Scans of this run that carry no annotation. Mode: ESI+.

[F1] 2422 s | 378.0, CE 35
+++ (over 25%)	310.0

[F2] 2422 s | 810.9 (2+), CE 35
+++ (over 25%)	679.8	680.5	736.6
++ (5 to 25%)	666.1	722.6	737.5	787.9	788.5	793.2	1065.5	1164.5	1165.6	1221.6
+ (up to 5%)	728.1

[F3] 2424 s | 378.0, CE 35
+++ (over 25%)	310.0

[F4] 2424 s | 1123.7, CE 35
+++ (over 25%)	1065.6	1105.6
++ (5 to 25%)	994.6
+ (up to 5%)	1037.7

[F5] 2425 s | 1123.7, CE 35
+++ (over 25%)	1065.6
++ (5 to 25%)	994.6	1105.6
+ (up to 5%)	1037.7

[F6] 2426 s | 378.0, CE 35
+++ (over 25%)	310.0

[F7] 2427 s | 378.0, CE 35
+++ (over 25%)	310.0

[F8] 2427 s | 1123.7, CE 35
+++ (over 25%)	1065.6
++ (5 to 25%)	994.6	1105.6
+ (up to 5%)	1037.6

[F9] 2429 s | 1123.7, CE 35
+++ (over 25%)	1065.6
++ (5 to 25%)	994.6	1105.6
+ (up to 5%)	1037.6

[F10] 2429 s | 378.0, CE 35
+++ (over 25%)	310.0

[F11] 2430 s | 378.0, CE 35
+++ (over 25%)	310.0

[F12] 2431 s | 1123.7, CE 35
+++ (over 25%)	1065.6	1105.7
++ (5 to 25%)	994.6

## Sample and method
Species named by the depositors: Eucommia ulmoides
Instrument: LTQ-FT (Thermo Fisher Scientific)
Sample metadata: tissue: leaf; organism: Eucommia ulmoides; isolate: KDRI2022_SE33_EU0001
Data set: Eucommia ulmoides leaf metabolite analysis
Repository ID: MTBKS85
